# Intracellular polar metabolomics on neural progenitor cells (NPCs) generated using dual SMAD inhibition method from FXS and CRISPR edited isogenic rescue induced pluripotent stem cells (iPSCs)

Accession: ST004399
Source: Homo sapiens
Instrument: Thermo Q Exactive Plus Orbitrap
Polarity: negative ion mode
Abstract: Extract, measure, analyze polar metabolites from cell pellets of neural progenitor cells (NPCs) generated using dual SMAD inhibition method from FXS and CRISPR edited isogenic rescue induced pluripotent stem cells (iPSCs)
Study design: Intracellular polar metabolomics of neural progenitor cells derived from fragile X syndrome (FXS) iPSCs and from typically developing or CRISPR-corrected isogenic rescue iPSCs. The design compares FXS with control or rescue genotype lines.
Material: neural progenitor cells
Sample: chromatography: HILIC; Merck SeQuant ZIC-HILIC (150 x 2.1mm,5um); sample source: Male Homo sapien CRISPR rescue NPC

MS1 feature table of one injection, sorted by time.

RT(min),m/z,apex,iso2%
7.04,172.965,1.2e5,-
7.04,157.086,8.3e4,-
7.06,172.950,1.1e5,-
7.06,134.959,1.1e5,-
7.06,195.051,7.3e4,-
7.08,210.078,3.6e5,-
7.08,348.087,1.9e5,-
7.08,142.040,1.4e5,-
7.08,188.093,1.2e5,-
7.08,154.061,1.1e5,-
7.08,178.072,1.0e5,-
7.08,141.066,1.0e5,-
7.08,229.072,9.6e4,-
7.08,220.083,9.1e4,-
7.08,153.066,8.5e4,-
7.08,134.972,8.1e4,-
7.09,267.100,8.2e4,-
7.09,266.116,7.5e4,-
7.11,108.019,7.8e5,-
7.11,150.066,7.7e5,-
7.11,186.078,7.6e5,-
7.11,124.050,7.5e5,-
7.11,175.062,7.5e5,-
7.11,93.008,7.0e5,-
7.11,147.067,6.4e5,-
7.11,110.035,6.4e5,-
7.11,189.077,6.1e5,-
7.11,162.066,6.0e5,-
7.11,149.046,5.8e5,-
7.11,172.062,5.6e5,-
7.11,95.024,5.3e5,-
7.11,99.019,5.0e5,-
7.11,173.046,4.8e5,-
7.11,187.062,4.7e5,-
7.11,198.078,4.7e5,-
7.11,202.073,4.7e5,-
7.11,125.034,4.4e5,-
7.11,138.066,4.4e5,-
7.11,160.051,4.3e5,-
7.11,144.056,4.2e5,-
7.11,177.077,4.2e5,-
7.11,146.035,4.2e5,-
7.11,146.071,4.1e5,-
7.11,173.082,3.9e5,-
7.11,184.062,3.9e5,-
7.11,133.040,3.7e5,-
7.11,76.003,3.4e5,-
7.11,213.089,3.3e5,-
7.11,164.046,3.2e5,-
7.11,123.019,3.2e5,-
7.11,119.024,3.2e5,-
7.11,116.024,3.2e5,-
7.11,120.019,3.1e5,-
7.11,152.046,3.1e5,-
7.11,114.018,3.1e5,-
7.11,190.073,3.1e5,-
7.11,214.073,3.0e5,-
7.11,200.093,3.0e5,-
7.11,94.003,2.9e5,-
7.11,201.077,2.9e5,-
7.11,183.067,2.8e5,-
7.11,135.055,2.8e5,-
7.11,188.057,2.8e5,-
7.11,225.089,2.8e5,24
7.11,111.055,2.7e5,-
7.11,134.071,2.7e5,-
7.11,139.050,2.6e5,-
7.11,151.050,2.6e5,-
7.11,150.030,2.6e5,-
7.11,185.082,2.6e5,-
7.11,97.039,2.5e5,-
7.11,160.062,2.5e5,-
7.11,96.055,2.5e5,-
7.11,108.055,2.4e5,-
7.11,138.030,2.4e5,-
7.11,164.082,2.3e5,-
7.11,135.066,2.2e5,-
7.11,178.061,2.2e5,-
7.11,119.060,2.2e5,-
7.11,212.094,2.2e5,-
7.11,200.057,2.2e5,-
7.11,140.045,2.2e5,-
7.11,148.062,2.1e5,-
7.11,161.082,2.1e5,-
7.11,166.061,2.1e5,-
7.11,162.077,2.0e5,-
7.11,147.029,2.0e5,-
7.11,156.056,2.0e5,-
7.11,165.077,2.0e5,-
7.11,196.062,1.9e5,-
7.11,155.035,1.9e5,-
7.11,176.057,1.9e5,-
7.11,135.019,1.8e5,-
7.11,204.088,1.8e5,-
7.11,115.014,1.8e5,-
7.11,104.024,1.8e5,-
7.11,226.073,1.7e5,-
7.11,176.046,1.7e5,-
7.11,199.073,1.7e5,-
7.11,203.093,1.7e5,-
7.11,211.073,1.7e5,-
7.11,97.003,1.6e5,-
7.11,241.084,1.6e5,-
7.11,151.061,1.6e5,-
7.11,162.030,1.6e5,-
7.11,203.057,1.6e5,-
7.11,98.035,1.5e5,-
7.11,158.035,1.5e5,-
7.11,205.072,1.5e5,-
7.11,176.082,1.5e5,-
7.11,255.100,1.4e5,-
7.11,123.030,1.4e5,-
7.11,94.040,1.4e5,-
7.11,223.073,1.4e5,-
7.11,185.046,1.3e5,-
7.11,182.046,1.3e5,-
7.11,153.030,1.3e5,-
7.11,137.046,1.3e5,-
7.11,149.035,1.3e5,-
7.11,108.032,1.3e5,-
7.11,72.992,1.2e5,-
7.11,79.029,1.2e5,-
7.11,239.105,1.2e5,-
7.11,378.134,1.1e5,-
7.11,197.082,1.1e5,-
7.11,218.068,1.1e5,-
7.11,155.045,1.0e5,-
7.11,189.041,1.0e5,-
7.11,115.050,9.9e4,-
7.11,100.003,9.6e4,-
7.11,141.029,9.2e4,-
7.11,217.072,9.0e4,-
7.11,269.116,8.8e4,-
7.11,257.115,8.6e4,-
7.11,206.068,8.4e4,-
7.11,187.097,7.8e4,-
7.11,464.950,7.6e4,-
7.11,205.035,7.0e4,-
7.13,403.556,1.9e5,-
7.13,165.018,1.7e5,-
7.13,95.012,1.5e5,-
7.13,215.056,1.2e5,-
7.13,148.990,1.0e5,-
7.16,243.062,2.8e5,-
7.16,155.009,1.3e5,-
7.16,808.119,9.7e4,-
7.16,103.002,9.6e4,-
7.16,213.078,9.1e4,-
7.16,139.039,8.7e4,-
7.16,114.027,7.9e4,-
7.16,181.050,6.9e4,-
7.16,245.114,6.9e4,-
7.16,386.973,2.1e5,9
7.18,96.983,2.5e5,-
7.18,290.088,1.9e5,-
7.18,89.013,1.8e5,-
7.18,169.051,1.6e5,-
7.18,158.071,1.6e5,-
7.18,123.901,1.5e5,-
7.18,239.003,1.3e5,-
7.18,212.057,1.2e5,-
7.18,117.045,1.0e5,-
7.18,146.024,7.9e4,-
7.18,153.055,7.3e4,-
7.18,174.041,7.1e4,-
7.20,80.915,5.0e5,-
7.20,120.065,4.4e5,-
7.20,196.074,2.5e5,-
7.20,308.995,1.3e5,-
7.20,171.138,1.2e5,-
7.23,100.984,1.1e5,-
7.23,346.879,7.4e4,-
7.25,110.043,1.6e5,-
7.25,94.992,1.2e5,-
7.25,168.835,1.2e5,-
7.25,79.029,1.0e5,-
7.25,172.051,9.3e4,-
7.25,155.045,7.6e4,-
7.25,180.077,7.4e4,-
7.25,158.054,7.1e4,-
7.28,259.816,2.0e5,-
7.28,94.983,1.3e5,-
7.28,258.982,1.2e5,-
7.28,138.055,8.0e4,-
7.28,299.820,7.6e4,-
7.28,315.833,7.1e4,-
7.28,257.819,3.8e5,-
7.28,255.822,3.6e5,-
7.28,297.823,9.6e4,-
7.30,167.836,1.6e5,-
7.32,254.882,6.4e5,-
7.32,330.862,2.4e5,92
7.32,260.980,1.1e5,-
7.35,199.804,6.5e5,-
7.35,252.884,5.8e5,-
7.35,169.833,2.9e5,-
7.35,171.831,1.4e5,-
7.35,201.801,1.2e5,-
7.35,172.829,9.2e4,-
7.35,258.837,7.8e4,-
7.35,255.881,7.5e4,-
7.35,378.098,4.3e5,-
7.35,283.030,9.2e4,-
7.37,132.867,6.9e5,-
7.37,134.864,4.2e5,-
7.37,155.910,3.4e5,-
7.37,173.008,2.8e5,-
7.37,136.862,2.1e5,-
7.37,210.938,1.7e5,-
7.37,170.832,1.7e5,-
7.37,211.001,1.5e5,-
7.37,208.985,1.3e5,-
7.37,226.012,1.3e5,-
7.37,257.939,1.3e5,-
7.37,239.003,9.4e4,-
7.37,143.070,7.1e4,-
7.38,293.176,3.4e5,-
7.38,328.169,1.7e5,32
7.39,134.893,6.6e5,-
7.39,230.904,3.4e5,-
7.39,157.907,2.5e5,-
7.39,136.890,2.4e5,-
7.39,260.998,2.2e5,-
7.39,262.996,2.2e5,-
7.39,170.023,1.1e5,-
7.39,156.056,1.1e5,-
7.39,305.045,1.0e5,-
7.39,218.104,1.0e5,-
7.39,231.904,8.7e4,-
7.39,220.083,8.0e4,-
7.39,147.055,7.9e4,-
7.40,232.901,1.9e5,-
7.40,246.047,9.1e4,-
7.40,338.966,8.1e4,-
7.42,166.834,6.0e5,-
7.42,211.931,5.5e5,-
7.42,212.928,3.4e5,-
7.42,168.831,3.0e5,-
7.42,167.833,1.8e5,-
7.42,130.956,1.5e5,-
7.42,89.013,1.2e5,-
7.42,232.084,1.1e5,-
7.42,151.061,1.0e5,-
7.42,174.838,9.7e4,-
7.42,182.824,8.2e4,-
7.42,217.072,7.3e4,-
7.44,144.868,4.1e5,-
7.44,138.874,2.8e5,-
7.44,136.876,2.8e5,-
7.44,335.902,1.7e5,-
7.44,362.027,1.6e5,-
7.44,364.023,9.9e4,-
7.44,166.017,9.4e4,-
7.44,161.841,7.3e4,-
7.44,258.110,7.2e4,-
7.45,336.899,6.6e5,18
7.47,311.912,3.7e5,-
7.47,331.919,3.5e5,-
7.47,217.037,1.7e5,-
7.47,217.058,1.5e5,-
7.47,180.859,8.4e4,-
7.47,371.008,7.8e4,-
7.47,140.871,7.7e4,-
7.47,180.066,7.6e4,-
7.47,418.112,1.8e5,-
7.47,267.035,1.4e5,-
7.49,363.023,5.8e5,-
7.49,277.931,1.6e5,-
7.49,445.158,1.3e5,-
7.49,156.042,1.3e5,-
7.49,151.039,1.2e5,-
7.49,315.905,1.1e5,-
7.49,192.889,1.1e5,-
7.49,510.876,9.5e4,-
7.49,150.886,9.2e4,-
7.49,371.136,7.7e4,-
7.51,196.064,2.9e5,-
7.51,174.946,1.7e5,-
7.51,152.883,1.3e5,-
7.51,268.801,9.7e4,-
7.51,249.024,8.9e4,-
7.51,136.039,7.2e4,-
7.52,441.000,1.2e5,-
7.52,288.916,8.1e4,-
7.54,150.041,1.7e5,-
7.54,484.880,1.0e5,-
7.54,320.092,1.7e5,-
7.56,91.029,4.8e5,-
7.56,124.050,3.2e5,-
7.56,105.045,3.1e5,-
7.56,202.073,3.0e5,-
7.56,201.077,2.2e5,-
7.56,207.067,1.9e5,-
7.56,164.046,1.8e5,-
7.56,119.024,1.7e5,-
7.56,200.057,1.5e5,-
7.56,120.019,1.3e5,-
7.56,218.103,1.2e5,-
7.56,140.045,1.2e5,-
7.56,212.094,1.1e5,-
7.56,162.030,9.9e4,-
7.56,264.100,8.1e4,-
7.56,348.087,7.0e4,-
7.59,246.057,7.5e5,-
7.59,130.040,5.8e5,-
7.59,136.050,5.0e5,-
7.59,186.078,3.9e5,-
7.59,107.024,3.6e5,-
7.59,172.062,3.3e5,-
7.59,146.035,2.6e5,-
7.59,144.056,2.6e5,-
7.59,150.066,2.5e5,-
7.59,116.024,2.3e5,-
7.59,177.077,2.2e5,-
7.59,190.072,1.5e5,-
7.59,138.018,1.4e5,-
7.59,183.067,1.4e5,-
7.59,89.013,1.2e5,-
7.59,190.892,1.2e5,-
7.59,169.051,1.0e5,-
7.59,126.902,1.0e5,-
7.59,399.144,8.8e4,-
7.61,144.869,7.8e5,-
7.61,198.954,7.7e5,-
7.61,146.866,7.4e5,-
7.61,118.040,5.6e5,-
7.61,78.958,3.1e5,-
7.61,133.040,2.7e5,-
7.61,135.030,2.4e5,-
7.61,293.891,2.0e5,-
7.61,213.089,1.9e5,-
7.61,260.918,1.6e5,-
7.61,152.045,1.5e5,-
7.61,252.941,1.5e5,-
7.61,185.082,1.5e5,-
7.61,211.073,1.5e5,-
7.61,278.929,1.3e5,-
7.61,193.072,1.2e5,-
7.61,133.059,1.0e5,-
7.61,204.088,1.0e5,-
7.61,328.062,9.1e4,-
7.61,259.094,7.9e4,-
7.61,328.925,7.3e4,-
7.61,388.892,7.2e4,-
7.61,412.825,1.1e5,37
7.63,126.935,5.0e5,-
7.63,346.891,4.1e5,42
7.63,346.879,3.3e5,39
7.63,311.902,2.9e5,-
7.63,430.835,2.3e5,23
7.63,199.019,2.1e5,-
7.63,279.039,1.9e5,-
7.63,508.813,1.6e5,27
7.63,396.865,1.4e5,19
7.63,444.863,1.1e5,-
7.63,235.921,8.7e4,-
7.63,144.029,7.8e4,-
7.63,288.877,7.2e4,-
7.64,377.086,5.9e5,34
7.64,326.065,2.3e5,-
7.64,294.888,1.5e5,-
7.64,234.929,1.1e5,-
7.64,424.856,9.5e4,59
7.64,474.843,6.9e4,-
7.66,197.022,6.7e5,-
7.66,158.045,5.6e5,-
7.66,159.067,5.2e5,-
7.66,148.863,2.8e5,-
7.66,259.921,2.5e5,-
7.66,197.957,2.1e5,-
7.66,442.867,2.0e5,-
7.66,150.030,1.9e5,-
7.66,112.922,1.9e5,-
7.66,123.019,1.6e5,-
7.66,179.034,1.3e5,-
7.66,152.034,1.2e5,-
7.66,550.769,1.1e5,-
7.66,165.077,1.0e5,-
7.66,199.953,1.0e5,-
7.66,108.901,9.9e4,-
7.66,155.946,9.5e4,-
7.66,352.858,9.1e4,-
7.66,286.881,8.8e4,-
7.66,181.050,8.7e4,-
7.66,248.054,2.7e5,-
7.66,275.935,2.7e5,-
7.68,234.921,6.6e5,-
7.68,257.925,3.6e5,-
7.68,329.923,3.4e5,-
7.68,306.077,2.8e5,-
7.68,103.002,2.7e5,-
7.68,110.925,2.5e5,-
7.68,171.077,1.9e5,-
7.68,312.899,1.7e5,-
7.68,132.041,1.4e5,-
7.68,84.942,1.3e5,-
7.68,269.901,8.6e4,-
7.68,262.784,8.1e4,-
7.68,367.885,8.0e4,-
7.69,287.911,7.4e5,46
